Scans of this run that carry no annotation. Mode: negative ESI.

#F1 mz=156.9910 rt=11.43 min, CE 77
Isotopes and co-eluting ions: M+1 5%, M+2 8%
peak_mz: 59.014; 95.919; 125.986
norm. int.: 100; 8; 8

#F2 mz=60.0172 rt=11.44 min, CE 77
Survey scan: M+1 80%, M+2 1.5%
peak_mz: 60.017
norm. int.: 100

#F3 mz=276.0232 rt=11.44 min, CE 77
peak_mz: 163.090; 168.994; 171.010; 185.026
norm. int.: 54; 99; 100; 55

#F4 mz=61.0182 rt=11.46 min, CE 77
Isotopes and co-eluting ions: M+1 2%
peak_mz: 50.991; 61.018
norm. int.: 1; 100

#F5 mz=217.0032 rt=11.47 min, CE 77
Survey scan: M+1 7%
peak_mz: 59.014; 88.041; 128.036; 174.994; 217.004
norm. int.: 100; 10; 24; 30; 8

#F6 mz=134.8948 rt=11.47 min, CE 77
peak_mz: 42.025; 99.926; 134.895
norm. int.: 1; 13; 100

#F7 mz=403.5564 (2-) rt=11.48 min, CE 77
peak_mz: 96.970; 107.037; 134.047; 158.926; 159.585; 174.982; 209.299; 211.001; 218.555; 269.898; 272.957; 287.052; 339.079; 357.089; 362.742; 381.091; 408.012; 461.056; 510.164; 686.145; 728.148
norm. int.: 15; 8; 100; 25; 7; 10; 6; 11; 7; 6; 12; 7; 18; 11; 8; 18; 10; 18; 6; 11; 9

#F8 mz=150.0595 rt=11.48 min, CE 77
peak_mz: 105.066; 106.070; 131.075; 132.049; 150.059
norm. int.: 100; 41; 6; 53; 46

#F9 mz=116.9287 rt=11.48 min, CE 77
peak_mz: 73.030; 99.008; 99.926; 116.929
norm. int.: 25; 3; 35; 100

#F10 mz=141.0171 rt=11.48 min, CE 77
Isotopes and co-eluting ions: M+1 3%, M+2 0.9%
peak_mz: 59.014
norm. int.: 100

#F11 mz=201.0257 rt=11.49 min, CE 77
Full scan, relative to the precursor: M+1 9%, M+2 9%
peak_mz: 52.234; 53.687; 56.497; 59.014; 82.820; 95.708; 107.692; 157.035; 201.026
norm. int.: 5; 5; 4; 100; 6; 5; 4; 6; 7

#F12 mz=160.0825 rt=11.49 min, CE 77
peak_mz: 98.063; 116.929; 117.065; 117.929; 143.057; 160.083
norm. int.: 48; 16; 16; 25; 35; 100

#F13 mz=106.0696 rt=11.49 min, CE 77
peak_mz: 41.015; 65.015; 106.070
norm. int.: 9; 6; 100

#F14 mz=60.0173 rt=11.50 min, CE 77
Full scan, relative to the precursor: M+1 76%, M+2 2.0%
peak_mz: 60.017
norm. int.: 100

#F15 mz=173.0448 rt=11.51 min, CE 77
peak_mz: 50.008; 88.932; 104.054; 114.151; 154.948; 173.045
norm. int.: 18; 19; 100; 26; 69; 98

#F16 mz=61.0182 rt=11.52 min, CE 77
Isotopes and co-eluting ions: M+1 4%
peak_mz: 61.018
norm. int.: 100

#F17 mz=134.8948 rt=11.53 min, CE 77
peak_mz: 99.926; 134.895
norm. int.: 12; 100

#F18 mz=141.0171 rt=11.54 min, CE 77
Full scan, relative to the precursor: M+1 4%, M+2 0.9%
peak_mz: 59.014
norm. int.: 100

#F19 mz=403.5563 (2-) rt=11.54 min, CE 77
peak_mz: 96.970; 134.047; 158.927; 239.390; 272.956; 339.079; 346.056; 408.011; 461.063; 471.036; 728.153
norm. int.: 22; 100; 22; 12; 22; 23; 22; 16; 13; 13; 13

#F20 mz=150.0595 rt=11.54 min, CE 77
peak_mz: 79.958; 105.066; 106.070; 132.049; 150.060
norm. int.: 13; 100; 49; 53; 39

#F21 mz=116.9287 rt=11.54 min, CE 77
peak_mz: 43.902; 73.030; 99.009; 99.926; 116.929
norm. int.: 3; 23; 3; 31; 100

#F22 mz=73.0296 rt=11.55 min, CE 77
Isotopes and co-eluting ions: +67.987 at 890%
peak_mz: 41.739; 73.030
norm. int.: 5; 100

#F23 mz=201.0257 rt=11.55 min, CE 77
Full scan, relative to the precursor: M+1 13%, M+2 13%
peak_mz: 51.806; 59.014; 64.856; 82.323; 85.193; 94.075; 157.036; 195.435
norm. int.: 4; 100; 4; 4; 5; 4; 5; 4

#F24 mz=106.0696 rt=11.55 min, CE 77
peak_mz: 44.156; 46.656; 46.783; 65.015; 106.070
norm. int.: 7; 7; 6; 9; 100

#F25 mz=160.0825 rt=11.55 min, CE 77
peak_mz: 85.059; 98.063; 115.089; 143.057; 160.082
norm. int.: 16; 50; 17; 33; 100

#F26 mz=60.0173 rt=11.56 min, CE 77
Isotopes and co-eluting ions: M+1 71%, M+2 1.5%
peak_mz: 60.017
norm. int.: 100

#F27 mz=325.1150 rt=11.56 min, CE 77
peak_mz: 106.070; 151.063; 213.813
norm. int.: 37; 100; 31

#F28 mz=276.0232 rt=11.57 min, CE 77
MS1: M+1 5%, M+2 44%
peak_mz: 98.063; 168.994; 171.009; 185.025; 228.252; 229.016
norm. int.: 37; 100; 51; 42; 34; 69

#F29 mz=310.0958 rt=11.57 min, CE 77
peak_mz: 91.051; 94.018; 119.018; 136.044; 151.062; 176.181
norm. int.: 28; 11; 13; 100; 26; 11

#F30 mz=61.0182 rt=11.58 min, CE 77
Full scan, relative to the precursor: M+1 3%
peak_mz: 61.018
norm. int.: 100

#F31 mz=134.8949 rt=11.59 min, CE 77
peak_mz: 73.021; 90.047; 91.051; 99.926; 118.014; 134.895
norm. int.: 1; 3; 1; 14; 1; 100

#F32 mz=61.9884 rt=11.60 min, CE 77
peak_mz: 45.994; 61.989
norm. int.: 7; 100

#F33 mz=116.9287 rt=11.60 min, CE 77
peak_mz: 73.030; 99.926; 116.929
norm. int.: 15; 34; 100

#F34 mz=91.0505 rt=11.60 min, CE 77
peak_mz: 46.869; 80.738; 88.249; 91.051
norm. int.: 5; 4; 5; 100

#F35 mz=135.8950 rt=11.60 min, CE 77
peak_mz: 74.016; 74.024; 91.051; 118.033; 119.017; 135.895
norm. int.: 2; 15; 100; 6; 25; 6

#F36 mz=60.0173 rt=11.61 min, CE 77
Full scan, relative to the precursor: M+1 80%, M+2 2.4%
peak_mz: 60.017
norm. int.: 100

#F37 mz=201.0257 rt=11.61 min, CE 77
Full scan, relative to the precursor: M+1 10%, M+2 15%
peak_mz: 46.688; 59.014; 83.665; 88.761; 157.036; 201.026
norm. int.: 3; 100; 3; 4; 6; 5

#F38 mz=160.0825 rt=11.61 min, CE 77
peak_mz: 46.167; 53.806; 55.722; 57.773; 98.063; 140.398; 143.056; 160.082
norm. int.: 20; 18; 19; 20; 65; 21; 39; 100

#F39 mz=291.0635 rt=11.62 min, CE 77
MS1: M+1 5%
peak_mz: 52.279; 63.251; 88.040; 88.435; 113.826; 132.031; 136.044; 148.764; 197.682
norm. int.: 27; 18; 32; 19; 20; 100; 96; 20; 18

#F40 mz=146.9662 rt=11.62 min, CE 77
peak_mz: 43.836; 61.988; 77.985; 92.923; 129.309
norm. int.: 4; 100; 4; 4; 4

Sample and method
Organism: Escherichia coli
Mass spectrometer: Thermo Orbitrap Exploris 240
Run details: time: 4 h; material: bacterial cell pellet; dose: 4x MIC; strain: clinical isolate
Data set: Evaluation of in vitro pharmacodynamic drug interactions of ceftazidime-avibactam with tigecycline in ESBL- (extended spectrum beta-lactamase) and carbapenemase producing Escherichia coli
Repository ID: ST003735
